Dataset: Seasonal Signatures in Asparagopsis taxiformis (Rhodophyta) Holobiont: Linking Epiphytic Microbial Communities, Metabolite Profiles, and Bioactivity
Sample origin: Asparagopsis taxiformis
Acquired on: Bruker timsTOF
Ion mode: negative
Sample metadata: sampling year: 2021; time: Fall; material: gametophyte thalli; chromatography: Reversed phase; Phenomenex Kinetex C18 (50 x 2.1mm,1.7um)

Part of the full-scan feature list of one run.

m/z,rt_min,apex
318.8774,0.22,1.4e3
300.8841,0.31,1.3e3
161.0461,0.45,4.1e3
306.9443,0.48,4.5e3
118.9116,0.48,4.4e3
145.0507,0.48,4.2e3
120.9097,0.48,4.0e3
161.0094,0.48,3.7e3
163.0250,0.48,2.8e3
208.9275,0.51,4.7e3
388.8530,0.51,4.7e3
147.0303,0.51,4.5e3
183.0298,0.51,4.5e3
320.7396,0.51,4.5e3
204.8966,0.51,4.4e3
157.0509,0.51,4.4e3
394.7633,0.51,4.4e3
308.9430,0.51,4.3e3
227.0188,0.51,4.1e3
250.9203,0.51,4.0e3
348.8200,0.51,3.9e3
144.0305,0.51,3.5e3
292.9311,0.51,3.1e3
134.9857,0.54,4.6e3
376.7298,0.54,3.3e3
270.8257,0.54,3.3e3
200.8377,0.59,4.6e3
202.8360,0.59,2.4e3
255.2331,0.64,1.9e3
387.9537,0.71,1.5e3
230.8484,0.77,1.6e3
454.8488,0.77,1.2e3
308.9267,0.78,2.8e3
309.8237,0.82,2.2e3
412.7352,0.84,2.3e3
118.9127,0.84,1.1e3
332.8093,0.86,2.2e3
204.9138,0.86,1.7e3
330.8108,0.87,2.2e3
417.8506,0.87,1.7e3
298.7399,0.89,2.3e3
111.0452,0.96,3.8e3
278.8847,0.96,1.5e3
158.9254,1.01,1.7e3
201.0256,1.15,3.4e3
256.9027,1.32,2.4e3
146.9495,1.34,1.4e3
250.7533,1.44,1.4e3
252.7517,1.46,1.4e3
184.8229,1.51,1.6e3
369.8353,1.60,1.4e3
180.8270,1.67,1.3e3
222.9150,1.89,2.2e3
334.8960,1.96,1.1e3
170.8449,2.03,1.4e3
174.9926,2.04,1.2e3
220.9002,2.16,1.3e3
158.9255,2.18,1.4e3
198.9181,2.20,2.1e3
328.8791,2.32,1.5e3
188.9054,2.39,1.2e3
260.8924,2.40,1.9e3
188.9055,2.52,1.3e3
400.8677,2.63,1.1e3
328.8796,2.66,1.2e3
369.8351,2.68,1.8e3
278.8846,2.69,1.3e3
194.9060,2.81,2.1e3
220.9001,2.83,1.6e3
400.8683,2.85,1.3e3
369.8350,3.00,1.7e3
158.9255,3.04,1.5e3
328.8803,3.07,1.3e3
230.8308,3.19,1.3e3
328.8799,3.40,1.2e3
394.8508,3.48,1.3e3
100.9859,3.64,1.8e3
230.9300,3.72,2.3e3
394.8505,3.76,1.3e3
144.9755,3.76,1.3e3
232.9280,3.81,2.2e3
415.8527,3.86,3.8e3
122.0249,3.88,1.8e3
334.8967,3.91,3.3e3
312.9147,3.91,1.9e3
224.9161,3.91,1.5e3
328.8793,3.91,1.5e3
264.0516,3.96,2.3e3
204.9137,3.96,1.5e3
122.9676,3.98,3.5e3
206.9501,4.03,3.6e3
117.9288,4.13,1.2e3
278.8074,4.15,1.5e3
276.8093,4.17,2.6e3
162.9601,4.17,1.6e3
386.8544,4.20,1.8e3
400.7542,4.20,1.6e3
398.7558,4.24,3.0e3
400.8682,4.24,2.4e3
396.7579,4.25,2.0e3
380.7626,4.27,1.8e3
378.7649,4.27,1.7e3
420.1876,4.29,3.3e3
391.1510,4.36,1.3e3
195.1027,4.43,2.9e3
360.8123,4.46,2.8e3
364.8080,4.48,3.8e3
204.9720,4.48,2.7e3
187.0250,4.51,2.7e3
142.0506,4.51,1.3e3
508.5887,4.53,4.7e3
530.6761,4.53,4.6e3
512.5847,4.53,2.7e3
506.5905,4.53,2.7e3
524.6829,4.53,1.8e3
532.6744,4.53,1.5e3
114.0198,4.55,1.9e3
117.9284,4.55,1.2e3
162.9599,4.56,1.3e3
476.6622,4.60,4.5e3
322.7568,4.60,2.2e3
320.7591,4.60,1.9e3
410.7552,4.61,4.3e3
474.6648,4.61,3.2e3
478.6606,4.63,2.7e3
380.7142,4.63,2.4e3
280.0464,4.63,1.1e3
421.1615,4.68,1.8e3
100.9859,4.70,1.5e3
304.9321,4.70,1.4e3
182.9892,4.70,1.3e3
472.6710,4.72,2.2e3
140.9783,4.72,1.6e3
424.7534,4.72,1.5e3
456.6752,4.72,1.3e3
470.6731,4.73,3.8e3
464.7829,4.73,3.3e3
484.6700,4.73,3.0e3
488.6659,4.73,2.5e3
143.1077,4.73,2.5e3
468.6753,4.73,2.4e3
388.7492,4.73,2.1e3
230.9123,4.73,1.9e3
389.1353,4.73,1.7e3
486.6685,4.75,4.0e3
470.7775,4.75,3.3e3
228.9141,4.75,2.1e3
428.7483,4.75,1.5e3
426.7504,4.77,2.8e3
456.7437,4.79,4.2e3
452.7482,4.79,4.1e3
316.8147,4.79,1.6e3
242.1767,4.80,4.7e3
516.6628,4.80,1.6e3
518.6631,4.80,1.4e3
314.8162,4.82,1.7e3
480.6943,4.82,1.7e3
430.7783,4.85,3.8e3
428.7803,4.85,3.6e3
209.1547,4.85,3.1e3
482.8571,4.85,1.5e3
484.8553,4.87,3.0e3
253.1450,4.87,2.9e3
486.8536,4.87,2.2e3
195.1388,4.87,1.8e3
482.6909,4.87,1.8e3
534.6549,4.89,3.3e3
410.8547,4.89,3.3e3
532.6569,4.89,3.3e3
408.8570,4.89,1.7e3
373.1039,4.89,1.3e3
484.6891,4.91,1.7e3
218.8311,4.91,1.3e3
328.7232,4.96,2.2e3
374.7698,4.96,1.6e3
562.5829,4.96,1.4e3
208.9285,4.98,2.0e3
206.9305,4.98,1.7e3
250.7541,4.98,1.5e3
330.7208,4.98,1.2e3
592.6764,4.99,2.7e3
326.7256,4.99,2.4e3
594.6744,4.99,1.9e3
252.7516,4.99,1.6e3
590.6780,5.01,2.0e3
169.1235,5.01,1.5e3
182.9890,5.03,1.5e3
190.8985,5.05,4.4e3
192.8968,5.05,4.3e3
426.7816,5.05,2.2e3
491.0325,5.05,1.8e3
366.8460,5.07,2.8e3
370.8420,5.07,2.5e3
222.0771,5.07,1.9e3
513.0165,5.07,1.8e3
416.6836,5.07,1.4e3
210.0235,5.07,1.3e3
540.6785,5.07,1.3e3
331.1303,5.08,1.9e3
402.8251,5.08,1.4e3
566.6934,5.10,3.2e3
404.8206,5.10,3.2e3
327.1815,5.10,2.3e3
406.8181,5.10,2.1e3
464.6306,5.12,4.1e3
456.6388,5.12,3.1e3
363.1562,5.12,3.0e3
226.8348,5.12,1.5e3
637.0151,5.12,1.2e3
502.6655,5.14,3.4e3
574.6855,5.14,2.8e3
560.6001,5.14,1.9e3
299.0447,5.14,1.8e3
508.6575,5.16,3.1e3
251.1289,5.16,2.2e3
345.1457,5.16,2.1e3
361.1408,5.16,1.9e3
450.8257,5.16,1.9e3
283.1551,5.16,1.6e3
568.5758,5.18,4.7e3
562.5822,5.18,4.7e3
484.8551,5.18,2.3e3
440.6627,5.18,1.9e3
383.2078,5.18,1.8e3
472.7294,5.18,1.8e3
470.7307,5.18,1.7e3
438.6641,5.18,1.6e3
490.8464,5.19,2.9e3
461.0213,5.19,2.2e3
488.8481,5.19,1.5e3
539.1518,5.19,1.3e3
486.8526,5.19,1.2e3
452.7663,5.21,4.6e3
653.0482,5.21,2.7e3
221.0674,5.24,2.6e3
419.1461,5.24,1.2e3
518.6771,5.26,4.5e3
350.7342,5.26,3.8e3
344.7408,5.26,3.8e3
196.0617,5.26,2.4e3
492.7778,5.28,4.4e3
393.1127,5.28,4.0e3
394.7243,5.30,3.1e3
392.7447,5.30,2.6e3
158.8451,5.30,2.5e3
386.7508,5.30,2.2e3
325.1658,5.30,1.7e3
396.7229,5.30,1.3e3
403.1149,5.32,3.4e3
573.0359,5.32,2.0e3
226.8345,5.32,1.3e3
374.6707,5.33,3.5e3
379.9810,5.33,2.4e3
377.9831,5.33,2.4e3
162.8409,5.33,2.4e3
635.0017,5.33,2.0e3
575.0352,5.33,1.6e3
370.6749,5.35,3.6e3
341.1969,5.35,1.5e3
191.1083,5.37,1.6e3
591.0462,5.37,1.3e3
315.1354,5.39,4.5e3
478.7458,5.39,3.8e3
544.5394,5.39,3.3e3
534.5503,5.39,2.8e3
476.7478,5.39,2.6e3
480.7423,5.39,1.7e3
678.8925,5.39,1.3e3
160.8431,5.42,4.6e3
420.7374,5.42,3.5e3
438.7270,5.42,3.0e3
174.8410,5.42,1.3e3
764.9307,5.42,1.2e3
426.7306,5.44,3.7e3
421.7398,5.44,2.6e3
440.1823,5.44,2.3e3
576.5970,5.44,2.2e3
574.5996,5.44,2.2e3
434.7362,5.44,1.8e3
656.9960,5.44,1.2e3
544.6746,5.46,4.6e3
478.6776,5.46,3.2e3
486.6702,5.46,3.2e3
311.1870,5.49,3.9e3
315.1586,5.49,3.2e3
603.0461,5.49,3.1e3
605.0450,5.49,3.0e3
220.1473,5.49,2.4e3
542.6775,5.49,2.3e3
564.5802,5.49,1.5e3
470.6731,5.51,3.9e3
560.5841,5.51,3.4e3
562.5827,5.51,3.3e3
468.6748,5.51,3.0e3
472.6709,5.51,3.0e3
643.0037,5.51,2.3e3
495.1252,5.51,1.2e3
512.6847,5.53,4.5e3
309.1711,5.53,4.5e3
410.7113,5.53,3.2e3
552.6792,5.53,2.5e3
496.5904,5.53,2.0e3
558.6736,5.53,1.7e3
494.5924,5.55,3.3e3
492.5946,5.55,2.9e3
490.5963,5.55,1.6e3
550.6690,5.57,3.3e3
345.1460,5.57,3.1e3
357.1096,5.57,2.3e3
651.0324,5.57,1.7e3
672.5844,5.57,1.6e3
419.1458,5.57,1.5e3
702.9480,5.57,1.3e3
504.6804,5.59,4.8e3
448.6667,5.59,4.3e3
456.6587,5.59,4.3e3
486.7494,5.59,2.9e3
488.7476,5.59,2.7e3
507.1248,5.59,2.2e3
700.9461,5.59,1.4e3
690.4940,5.61,2.0e3
688.4963,5.61,1.8e3
516.6612,5.63,2.2e3
518.6591,5.63,1.7e3
594.6584,5.63,1.7e3
359.9920,5.65,4.0e3
357.9935,5.65,3.9e3
391.1512,5.65,3.5e3
534.9852,5.65,2.7e3
383.2442,5.65,2.5e3
667.0634,5.65,1.7e3
294.9046,5.65,1.2e3
395.2440,5.66,4.7e3
498.6512,5.66,3.5e3
500.6490,5.66,2.8e3
616.9290,5.66,2.0e3
567.7612,5.66,1.9e3
522.6857,5.68,3.3e3
716.9260,5.68,2.5e3
566.7597,5.68,2.2e3
572.7533,5.68,2.0e3
619.0067,5.68,1.4e3
571.0200,5.70,1.7e3
606.9966,5.72,2.6e3
244.8279,5.72,1.7e3
573.0191,5.72,1.6e3
528.5748,5.74,4.7e3
608.9947,5.74,4.1e3
486.7268,5.74,3.9e3
504.7788,5.74,3.8e3
502.7812,5.74,3.8e3
480.7338,5.74,2.1e3
333.2074,5.74,1.9e3
208.9083,5.74,1.7e3
331.1297,5.74,1.3e3
680.6282,5.76,3.5e3
674.6339,5.76,3.4e3
371.1249,5.76,2.1e3
698.9317,5.76,1.2e3
368.8438,5.78,3.0e3
451.3178,5.78,2.5e3
460.6532,5.78,2.5e3
353.2335,5.78,2.5e3
458.6553,5.78,2.3e3
568.9776,5.78,2.2e3
366.8460,5.78,1.5e3
624.6015,5.81,4.2e3
243.1966,5.81,2.2e3
566.9786,5.81,2.1e3
626.6963,5.81,1.8e3
576.6675,5.83,3.8e3
417.1308,5.83,3.2e3
628.6950,5.83,2.7e3
492.7782,5.83,2.2e3
509.1409,5.83,2.2e3
622.6508,5.83,1.9e3
630.6919,5.83,1.5e3
309.1714,5.83,1.4e3
624.6484,5.85,4.5e3
311.1863,5.85,3.6e3
525.0170,5.85,2.7e3
353.1974,5.85,2.1e3
628.6443,5.85,1.7e3
181.0871,5.85,1.7e3
560.5836,5.85,1.7e3
623.6528,5.85,1.5e3
170.8450,5.85,1.5e3
482.6912,5.86,3.7e3
486.6866,5.86,3.5e3
465.1737,5.86,2.7e3
502.6979,5.86,2.4e3
431.1460,5.86,2.2e3
365.2336,5.88,4.6e3
516.6437,5.88,3.4e3
580.6280,5.88,3.3e3
630.6113,5.88,2.9e3
322.8386,5.88,2.7e3
586.6219,5.88,2.7e3
632.6091,5.88,2.4e3
628.6144,5.88,2.3e3
